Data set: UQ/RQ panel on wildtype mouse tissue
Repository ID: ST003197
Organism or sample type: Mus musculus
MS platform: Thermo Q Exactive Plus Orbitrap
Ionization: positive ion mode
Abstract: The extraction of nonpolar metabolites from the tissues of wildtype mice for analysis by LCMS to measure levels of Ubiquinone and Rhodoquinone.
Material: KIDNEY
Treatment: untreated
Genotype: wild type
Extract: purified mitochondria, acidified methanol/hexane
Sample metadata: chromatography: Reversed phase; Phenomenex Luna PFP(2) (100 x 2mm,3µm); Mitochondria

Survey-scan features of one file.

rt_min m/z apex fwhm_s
6.39 880.721 5.8e5 7
6.39 863.697 3.6e5 8
6.39 901.664 1.6e5 2
6.46 922.789 4.4e5 6
6.46 948.804 2.2e5 6
6.47 943.717 2.0e5 6
6.47 953.758 1.7e5 8
6.48 927.741 3.6e5 7
6.48 896.773 2.9e5 9
6.50 901.723 2.4e5 7
6.54 919.714 4.4e5 10
6.55 898.786 1.1e6 7
6.55 903.741 1.0e6 8
6.57 846.756 5.3e5 8
6.58 872.771 1.3e6 10
6.58 851.711 3.7e5 10
6.58 867.684 1.8e5 13
6.59 877.727 1.1e6 10
6.59 893.700 4.7e5 11
6.61 820.740 1.8e5 9
6.62 825.696 1.4e5 8
6.78 924.805 2.6e5 9
6.78 929.757 1.4e5 17
6.84 886.793 1.5e5 9
6.86 860.774 1.7e5 7
6.94 640.589 3.3e5 38
6.94 666.602 1.6e5 14
7.05 905.758 1.0e6 9
7.06 921.731 4.3e5 10
7.07 900.803 1.2e6 8
7.08 874.787 1.5e6 9
7.09 879.743 1.2e6 10
7.09 895.716 5.3e5 11
7.13 880.747 7.1e5 11
7.14 832.241 9.8e5 10
7.14 848.771 7.1e5 12
7.16 612.610 1.6e5 60
7.19 853.727 6.8e5 10
7.19 869.700 3.9e5 10
7.19 822.757 1.4e5 12
7.20 827.712 1.3e5 9
7.42 888.804 1.8e5 10
7.44 893.757 1.3e5 9
7.47 862.787 1.4e5 10
7.52 610.577 1.4e5 44
7.57 668.620 5.0e5 31
7.57 638.607 2.9e5 31
7.58 696.651 3.8e5 31
7.61 697.654 1.7e5 33
7.69 933.791 1.4e5 8
7.70 923.750 3.7e5 12
7.70 928.839 1.3e5 10
7.72 907.774 7.1e5 12
7.73 902.820 6.2e5 13
7.76 876.803 6.6e5 12
7.76 897.732 3.7e5 14
7.78 881.760 7.0e5 13
7.86 855.742 3.9e5 12
7.86 850.788 3.2e5 15
7.90 871.717 2.1e5 13
7.93 666.640 1.8e5 35
8.56 906.260 4.8e5 14
8.66 909.792 2.6e5 13
8.68 904.836 2.8e5 14
8.68 925.766 2.2e5 12
8.68 910.796 1.7e5 13
8.79 899.750 1.3e5 15
8.80 883.778 1.7e5 13
8.83 878.820 1.7e5 15
9.18 668.621 1.5e5 43
9.29 696.651 1.3e5 19
9.69 615.577 1.3e5 46
9.69 608.386 5.5e5 1
9.69 652.412 3.6e5 1
9.69 696.436 2.5e5 1
9.70 786.501 1.0e6 1
9.70 813.508 3.2e5 1
9.70 829.563 2.5e5 1
9.70 856.583 1.7e5 1
9.70 613.340 1.5e5 2
9.70 813.526 2.8e5 1
9.70 802.480 2.1e5 3
9.70 805.580 1.5e5 1
9.71 764.523 1.5e7 5
9.71 722.510 8.1e5 5
9.71 836.622 7.4e5 2
9.71 859.431 3.6e5 3
9.71 856.597 1.5e5 1
9.71 772.525 1.5e6 3
9.71 857.418 3.4e5 4
9.71 796.589 5.1e5 6
9.71 824.456 2.3e5 2
9.71 819.627 1.8e5 2
9.71 927.759 1.7e5 2
9.71 795.602 1.5e5 1
9.71 821.441 1.5e6 3
9.72 812.613 7.2e5 2
9.72 738.506 5.9e5 4
9.72 792.978 3.0e5 3
9.72 806.978 2.3e5 3
9.72 821.933 1.7e5 2
9.72 820.443 7.9e5 3
9.72 926.757 3.3e5 5
9.72 970.361 2.7e5 2
9.72 830.559 1.8e5 4
9.72 898.731 1.7e5 2
9.72 826.452 1.6e5 3
9.72 980.368 1.3e5 3
9.72 909.498 2.6e5 4
9.72 913.534 1.7e5 2
9.72 834.933 2.1e5 3
9.72 847.455 9.2e5 3
9.72 805.991 3.4e5 3
9.72 908.496 1.5e5 2
9.72 878.479 1.3e5 3
9.73 823.438 3.9e5 3
9.73 867.452 2.7e5 3
9.73 996.384 1.7e5 2
9.73 827.484 1.4e5 2
9.73 835.459 1.9e5 2
9.73 850.449 1.8e5 2
9.73 865.968 1.5e5 3
9.73 819.463 1.3e5 2
9.73 789.639 5.4e5 17
9.73 850.460 2.3e5 1
9.73 863.483 1.8e5 3
9.73 779.574 1.5e5 3
9.73 818.992 1.5e5 3
9.73 841.455 1.4e5 3
9.73 854.447 1.4e5 1
9.73 803.485 1.3e5 4
9.73 728.559 2.7e5 5
9.73 910.496 2.0e5 3
9.73 815.532 1.6e5 4
9.73 866.973 1.4e5 3
9.73 856.431 1.3e5 1
9.73 834.605 2.3e6 18
9.73 900.740 7.7e5 6
9.73 769.560 7.1e5 6
9.73 744.568 5.0e5 8
9.73 752.557 4.9e5 4
9.73 797.598 2.3e5 3
9.73 864.466 1.7e5 2
9.73 815.011 1.5e5 3
9.73 872.461 1.4e5 1
9.73 876.481 1.4e5 4
9.73 947.526 1.3e5 1
9.73 817.011 1.3e5 2
9.74 846.454 6.2e5 3
9.74 820.615 5.2e5 18
9.74 649.518 4.9e5 6
9.74 754.572 2.3e5 5
9.74 892.459 2.1e5 4
9.74 927.755 1.7e5 2
9.74 816.018 1.4e5 3
9.74 940.444 1.3e5 1
9.74 762.610 8.2e5 9
9.74 849.455 3.5e5 3
9.74 885.458 3.3e5 4
9.74 778.580 3.1e5 9
9.74 860.438 2.3e5 2
9.74 944.488 2.2e5 9
9.74 865.463 2.0e5 2
9.74 845.445 1.8e5 2
9.74 802.495 1.7e5 1
9.74 857.963 1.7e5 2
9.74 852.457 1.6e5 2
9.74 854.463 1.6e5 2
9.74 702.545 1.5e5 5
9.74 907.457 1.5e5 1
9.74 844.440 1.5e5 2
9.74 898.727 1.4e5 4
9.74 851.466 1.4e5 3
9.74 729.562 1.4e5 4
9.74 843.448 1.4e5 3
9.74 790.538 1.0e7 6
9.74 788.633 1.1e6 17
9.74 869.461 4.1e5 3
9.74 893.460 3.5e5 3
9.74 868.461 3.3e5 4
9.74 861.453 2.1e5 3
9.74 797.435 1.8e5 4
9.74 819.606 1.7e5 1
9.74 829.540 1.5e5 2
9.74 905.465 1.3e5 2
9.74 901.476 1.3e5 3
9.74 883.429 2.6e5 4
9.74 833.445 1.3e5 3
9.74 858.416 2.2e5 2
9.74 908.486 1.9e5 3
9.74 875.472 1.7e5 3
9.74 838.546 1.5e5 1
9.74 874.470 1.3e5 3
9.75 796.444 1.4e5 4
9.75 784.591 9.2e5 8
9.75 818.605 4.2e5 18
9.75 817.599 1.9e5 5
9.76 806.570 6.9e6 18
9.76 783.572 2.1e6 43
9.76 797.585 1.3e5 2
